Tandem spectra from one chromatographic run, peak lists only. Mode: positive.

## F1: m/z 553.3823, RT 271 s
158.063  6
159.066  4
186.091  5
270.186  94
270.313  3
271.198  8
272.203  81
272.301  8
273.201  12
280.129  4
284.203  100
285.199  4
286.174  6
287.236  6
288.191  6
295.198  5
309.023  6
312.191  3
526.943  7

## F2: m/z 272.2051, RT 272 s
158.062  1
159.071  46
160.074  7
168.084  1
172.079  30
173.083  5
184.079  13
185.085  6
186.091  4
270.189  14
272.204  100

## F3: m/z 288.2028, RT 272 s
130.069  1
144.046  1
146.062  1
147.068  2
158.063  3
159.070  18
160.071  2
162.057  6
163.062  1
172.077  7
173.084  1
174.061  1
175.065  10
176.071  2
186.090  9
187.093  1
188.073  3
189.078  1
198.094  1
200.106  1
202.087  1
214.125  2
228.140  1
270.186  1
286.185  4
288.199  100

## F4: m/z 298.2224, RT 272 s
158.060  3
159.070  32
160.075  6
172.077  37
173.083  10
183.067  2
184.075  4
186.093  3
198.095  4
199.102  2
216.100  1
226.125  1
296.203  11
298.220  100

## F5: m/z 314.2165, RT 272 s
130.069  4
146.060  14
158.061  13
159.070  36
160.074  6
162.056  8
171.069  4
172.077  23
173.085  7
174.058  7
175.064  12
176.076  11
183.069  10
184.076  26
185.082  10
186.091  5
188.072  11
198.091  7
199.097  3
202.090  11
210.092  5
212.107  7
216.102  4
224.110  5
245.102  5
296.198  7
312.199  6
314.213  100

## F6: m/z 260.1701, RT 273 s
146.062  9
147.070  6
148.076  2
174.060  3
175.063  52
176.065  5
186.053  5
188.074  10
200.102  2
215.086  2
218.116  2
258.147  5
260.167  100

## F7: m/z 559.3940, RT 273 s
172.077  3
270.186  21
272.202  100
273.206  13
288.197  70
289.201  8

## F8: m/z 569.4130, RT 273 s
172.079  6
173.101  4
182.061  4
261.131  5
270.184  20
271.194  8
272.203  100
273.199  8
284.197  27
285.197  6
286.202  8
288.198  62
289.193  11
296.206  29
297.188  4
298.217  81
299.222  13
300.201  4
312.202  5
314.097  7
314.220  4
315.216  4
388.215  5
397.895  6

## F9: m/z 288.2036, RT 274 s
146.061  1
147.069  2
158.063  6
159.071  43
160.073  6
162.057  9
163.059  1
172.078  13
173.084  2
175.065  11
176.069  2
186.093  12
188.074  3
200.107  2
214.124  2
270.187  3
286.186  3
288.201  100

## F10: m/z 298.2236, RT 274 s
145.053  1
158.064  1
159.070  24
160.070  5
172.078  32
173.083  10
183.069  1
184.076  4
185.084  1
186.093  4
198.093  3
199.098  1
210.095  2
296.203  8
298.220  100

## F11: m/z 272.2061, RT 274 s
146.062  5
147.073  4
158.064  6
159.069  100
160.075  15
168.083  20
172.076  46
173.084  7
175.067  20
184.077  61
185.084  29
186.061  32
187.094  4
188.075  5
198.097  9
270.186  71

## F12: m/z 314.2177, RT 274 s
116.050  5
158.063  14
159.069  64
160.076  15
161.081  8
162.055  29
171.073  4
172.077  32
173.082  9
174.058  4
175.063  17
176.072  10
183.070  11
184.077  35
185.083  15
186.092  6
188.073  14
196.078  6
198.093  18
199.095  7
200.101  5
202.085  7
212.106  13
224.109  6
296.202  10
297.205  7
312.199  6
314.213  100

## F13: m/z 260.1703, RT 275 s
91.052  2
130.069  2
133.054  2
134.056  2
146.061  5
147.067  10
159.073  1
162.062  1
174.058  3
175.064  41
176.072  7
177.073  2
186.057  19
187.057  3
188.068  11
189.072  3
200.073  2
203.078  1
204.106  2
256.057  2
258.151  6
260.167  100

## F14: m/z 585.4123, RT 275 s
288.197  62
289.205  6
296.203  13
297.200  3
298.217  100
299.217  25

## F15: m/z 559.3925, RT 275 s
212.077  3
270.191  16
271.190  10
272.204  37
273.212  6
274.185  15
276.195  3
286.188  3
288.198  100
289.199  14
298.215  10
453.209  4
492.467  6

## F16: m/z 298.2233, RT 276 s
145.056  2
158.063  1
159.071  31
160.074  5
172.078  43
173.084  9
184.078  4
185.084  2
186.093  5
198.093  3
199.101  2
210.094  3
296.201  6
298.220  100

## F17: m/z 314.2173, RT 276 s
116.052  3
146.065  3
158.063  14
159.069  33
160.075  12
162.059  10
172.078  29
173.083  5
174.055  5
175.065  11
176.071  7
183.070  6
184.077  20
185.086  5
186.088  7
188.074  10
196.076  3
198.093  7
199.102  3
202.089  3
210.092  4
212.108  6
216.104  7
225.046  3
226.125  3
296.204  8
297.204  3
314.213  100

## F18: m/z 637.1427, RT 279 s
129.056  9
139.114  11
155.143  8
171.136  7
174.058  7
175.062  24
210.114  7
231.136  11
242.156  7
258.146  7
259.168  9
260.167  100
261.176  10
276.928  9
278.052  7
287.020  7
289.015  18
290.062  8
293.940  7
294.941  25
333.983  26
334.999  13
339.159  7
367.037  7
459.098  16
534.070  12
536.088  56
537.093  18

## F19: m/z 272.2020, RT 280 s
95.086  4
144.978  3
145.094  3
146.063  13
147.066  5
156.081  3
159.070  42
160.075  7
161.049  3
168.076  4
172.078  40
173.082  10
174.058  3
175.065  13
176.065  4
184.076  40
185.084  26
186.065  18
187.057  4
188.073  7
189.077  3
200.074  5
202.086  5
222.012  3
224.058  2
229.095  4
270.190  49
272.200  100

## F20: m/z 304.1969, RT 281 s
130.072  6
146.058  14
147.071  15
158.062  4
159.070  14
160.048  6
162.082  6
172.079  22
173.081  4
174.061  8
175.064  56
176.071  17
184.079  4
186.092  12
188.072  27
189.068  6
199.070  8
201.081  6
202.089  12
207.958  7
214.083  9
216.097  6
244.144  5
270.190  6
301.030  5
301.211  10
302.210  100
304.196  59

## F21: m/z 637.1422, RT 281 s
81.070  16
153.124  26
171.148  14
175.060  34
186.065  15
259.171  14
260.164  100
261.169  16
275.920  14
276.924  50
278.925  16
282.138  15
289.008  37
294.949  39
307.035  22
314.210  17
333.988  52
366.024  21
427.689  15
460.100  19
469.875  21
482.294  21
520.088  15
535.085  22
536.086  93
537.101  39
538.091  17
624.586  20

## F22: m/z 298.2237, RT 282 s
145.052  1
158.063  2
159.071  36
160.075  6
172.078  42
173.084  8
183.071  2
184.077  7
185.084  3
186.093  3
198.095  4
199.099  2
210.093  5
211.100  2
212.109  2
296.204  17
298.220  100

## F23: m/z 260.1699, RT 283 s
130.057  3
133.069  3
146.065  7
147.069  12
159.066  4
160.072  3
162.054  4
174.054  3
175.065  40
175.888  3
176.072  8
177.073  3
186.060  10
188.070  16
189.083  7
200.110  4
212.142  3
240.137  3
258.155  6
260.167  100

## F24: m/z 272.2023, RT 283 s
142.069  4
159.069  36
160.072  4
167.082  3
168.085  2
172.076  24
173.083  5
174.060  7
175.065  18
176.070  6
177.039  3
184.077  28
185.086  10
186.052  8
187.092  2
188.084  4
189.103  3
201.085  3
202.089  4
214.124  2
270.186  31
272.202  100

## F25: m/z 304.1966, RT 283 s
88.948  6
146.070  8
147.070  15
159.067  26
160.074  13
162.055  17
163.070  6
170.053  6
172.079  6
173.092  6
174.054  7
175.068  38
176.065  9
178.058  6
186.090  17
188.070  17
192.068  6
200.070  17
201.076  12
202.085  7
203.087  6
213.074  9
214.120  7
230.113  8
286.188  6
301.206  7
302.211  100
304.197  43

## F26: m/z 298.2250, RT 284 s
145.054  3
158.063  4
159.071  68
160.075  8
172.079  79
173.084  16
184.077  5
185.085  3
186.092  5
198.093  4
199.100  3
296.203  7
298.222  100

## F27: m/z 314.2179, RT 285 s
116.049  7
146.059  9
158.063  50
159.070  100
160.077  39
162.058  26
172.077  64
173.086  9
174.055  15
175.065  53
176.071  17
183.067  15
184.077  64
185.083  31
186.093  12
188.073  32
196.077  14
197.081  9
198.092  35
199.098  11
202.085  8
210.097  6
212.111  11
216.103  14
226.124  9
230.119  7
296.203  16
312.208  22

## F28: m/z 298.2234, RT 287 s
145.055  1
146.062  2
158.061  1
159.070  28
160.073  7
172.077  37
173.085  9
174.085  1
175.067  2
177.047  1
183.071  2
184.077  8
185.086  4
186.090  4
197.084  2
198.092  5
199.100  3
210.093  5
211.098  2
212.107  2
224.104  2
226.124  1
296.202  13
298.220  100

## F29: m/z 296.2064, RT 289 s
130.067  5
145.054  5
146.062  4
158.061  7
159.071  72
160.076  6
168.084  4
172.078  72
173.082  10
183.073  15
184.077  33
185.086  21
186.093  8
196.078  14
197.085  7
198.093  10
199.097  4
210.094  35
211.101  12
212.106  9
213.119  6
224.113  4
225.117  4
245.111  2
296.202  100

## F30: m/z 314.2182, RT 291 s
146.062  13
147.066  5
158.059  3
159.069  18
160.077  4
162.058  6
172.076  13
173.083  3
174.057  7
175.065  29
176.070  7
183.072  4
184.079  6
185.083  3
188.073  13
189.079  6
196.082  2
197.084  2
198.093  13
199.096  3
200.108  4
202.091  3
210.095  2
212.113  2
213.113  2
216.100  3
312.229  23
314.215  100

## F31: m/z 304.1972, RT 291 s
96.058  4
133.047  4
144.090  3
147.070  7
158.066  5
159.069  42
160.071  13
162.044  4
163.046  4
172.079  14
173.079  5
174.062  10
175.066  47
176.068  14
178.047  7
186.092  13
187.086  4
188.073  10
199.092  3
200.106  12
201.107  4
202.100  4
212.240  5
214.093  7
216.101  3
284.203  4
301.234  30
302.214  100

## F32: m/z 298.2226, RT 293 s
144.080  1
145.055  1
146.062  2
158.064  3
159.070  32
160.073  8
168.084  4
170.096  1
172.078  20
173.084  6
174.058  2
175.065  1
176.074  1
182.096  1
183.067  3
184.077  29
185.083  23
186.090  4
198.092  5
199.099  2
200.103  1
210.095  2
211.108  1
212.097  2
214.131  1
296.203  5
298.221  100

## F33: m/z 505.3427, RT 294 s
69.073  3
83.056  3
91.058  4
93.070  4
95.089  4
97.065  4
100.021  3
102.865  5
109.105  3
115.076  3
116.084  5
129.056  3
135.119  16
153.129  100
154.131  10
171.141  51
172.138  8
173.143  4
270.212  3
283.081  4
288.198  4
365.306  4

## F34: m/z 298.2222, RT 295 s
118.063  1
159.070  22
160.075  4
168.082  4
169.089  1
172.077  17
173.081  3
183.070  3
184.077  27
185.084  16
186.088  7
196.081  2
197.086  1
198.094  4
199.099  1
210.093  4
211.098  3
212.104  1
296.203  11
298.220  100

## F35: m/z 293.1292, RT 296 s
139.039  35
146.063  30
159.074  56
161.090  37
171.044  33
180.089  27
183.065  62
184.070  33
185.084  63
191.098  42
196.082  23
200.083  34
209.999  19
210.091  100
211.100  59
221.063  31
251.145  22
284.198  36
291.203  28

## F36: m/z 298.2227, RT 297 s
158.063  1
159.069  24
160.076  1
168.085  4
172.079  17
173.084  4
184.078  37
185.085  17
186.093  8
198.093  3
296.203  2
298.219  100

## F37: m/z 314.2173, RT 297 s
129.071  1
144.044  2
146.061  16
147.068  3
158.062  8
159.071  18
160.075  3
161.050  3
162.057  3
172.079  12
174.056  6
175.065  37
176.070  6
183.068  2
184.080  8
185.085  4
186.063  8
188.073  20
189.077  5
198.093  8
201.079  2
202.089  5
212.097  2
214.095  3
216.102  1
268.177  2
312.230  24
314.215  100

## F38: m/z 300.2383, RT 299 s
159.071  23
160.075  4
168.083  2
172.077  15
173.084  4
184.078  17
185.085  10
186.091  5
198.092  3
298.220  48
300.235  100

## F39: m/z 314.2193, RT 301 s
146.063  15
147.067  8
158.060  2
159.070  27
160.075  5
162.057  4
172.078  21
173.082  5
174.057  8
175.065  39
176.071  6
184.077  5
185.084  4
186.086  7
188.072  26
189.080  7
198.093  8
199.095  2
202.087  4
214.122  2
216.103  1
240.136  2
298.221  1
312.233  47
314.215  100

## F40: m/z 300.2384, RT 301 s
159.070  14
160.075  2
168.084  2
172.077  10
173.085  2
184.078  17
185.084  12
186.091  3
198.093  2
298.219  49
300.235  100

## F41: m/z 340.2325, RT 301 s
107.083  28
146.063  31
158.065  46
159.067  97
160.066  45
161.074  29
172.088  67
173.079  32
176.079  33
183.069  65
184.077  100
185.089  44
186.068  41
187.092  27
196.082  62
198.091  70
199.096  23
210.092  42
211.097  45
212.105  23
214.088  39
238.123  41
239.134  24
246.270  27
253.149  24
282.170  31
294.193  62
322.219  35

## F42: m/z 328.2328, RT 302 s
120.052  4
131.113  3
144.051  3
158.064  7
159.071  41
160.080  7
161.078  4
163.053  3
172.077  67
173.082  12
175.063  13
176.079  4
178.041  4
185.081  7
186.100  9
187.096  4
188.071  4
198.097  5
200.101  5
202.080  6
214.119  5
217.105  6
226.123  6
233.048  3
325.250  6
326.249  100
328.232  57

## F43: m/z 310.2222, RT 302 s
132.042  5
146.065  9
158.061  10
159.071  100
160.077  21
172.078  75
173.085  11
174.059  8
175.065  22
183.069  6
184.078  35
185.083  11
186.089  35
188.070  17
189.073  8
196.073  8
197.084  7
198.094  16
199.096  8
200.110  11
202.082  5
210.092  10
211.096  12
212.098  7
214.121  10
224.109  8
226.091  6
310.218  63

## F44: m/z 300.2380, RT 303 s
159.071  19
160.074  4
168.083  4
172.078  19
173.083  4
184.078  34
185.085  19
186.091  6
198.092  3
298.220  83
300.235  100

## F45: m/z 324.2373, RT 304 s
92.046  6
102.091  8
146.069  13
150.033  7
159.072  59
160.080  25
172.077  91
173.085  32
175.094  7
182.097  6
183.071  17
184.076  71
185.087  32
186.093  25
187.101  6
190.035  6
198.092  100
199.104  22
200.110  11
208.114  7
210.099  12
211.099  16
212.102  15
224.116  8
225.109  6
226.119  7
229.240  8
254.149  12

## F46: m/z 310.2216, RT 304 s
130.057  26
146.063  69
147.004  17
147.066  17
158.055  20
159.069  75
171.061  31
172.076  95
174.057  47
175.061  44
184.079  63
185.082  52
186.062  32
188.066  73
196.079  22
198.095  31
199.085  29
200.074  23
211.095  19
213.079  33
216.107  21
226.086  33
227.113  23
242.107  20
245.109  24
273.164  29
275.106  19
310.222  100

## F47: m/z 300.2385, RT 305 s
159.072  22
160.075  3
168.084  2
172.079  17
173.084  3
184.079  24
185.086  12
186.092  5
198.095  3
298.221  45
300.237  100

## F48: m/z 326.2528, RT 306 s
109.105  2
146.062  2
159.070  23
160.077  5
162.054  2
168.083  3
172.077  44
173.085  7
174.079  2
175.068  2
183.076  4
184.076  19
185.085  4
186.095  5
198.093  19
199.099  11
200.111  4
202.091  2
212.106  2
224.113  2
225.120  2
324.235  57
326.250  100

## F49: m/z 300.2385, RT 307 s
146.062  1
159.070  19
160.074  3
168.082  1
172.078  12
173.082  4
175.068  1
184.077  7
185.084  4
186.091  2
187.095  1
198.097  1
214.122  1
298.218  15
300.235  100

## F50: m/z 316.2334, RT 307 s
144.047  1
146.065  2
147.070  2
158.060  4
159.069  31
160.071  4
161.071  1
162.056  11
163.057  2
172.078  12
173.081  2
174.056  2
175.065  11
176.069  3
184.079  1
186.092  11
187.093  2
188.072  9
200.107  1
202.091  1
214.124  1
228.133  2
256.166  1
288.241  1
298.216  5
299.222  1
314.212  30
316.230  100

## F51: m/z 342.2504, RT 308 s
81.070  12
93.064  10
158.060  51
159.068  96
160.079  10
162.052  25
172.080  68
174.056  9
175.064  14
176.072  20
183.064  13
184.077  39
185.088  22
186.060  40
196.077  33
198.091  27
200.096  17
212.105  19
214.084  14
224.103  14
225.109  11
228.145  15
229.110  11
238.116  14
252.146  14
255.161  10
324.232  20
340.229  100

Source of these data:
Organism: Pseudomonas aeruginosa
Acquired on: microTOF LC
Strain: PA14
Genotype: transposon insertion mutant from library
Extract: ethyl acetate/methanol
Data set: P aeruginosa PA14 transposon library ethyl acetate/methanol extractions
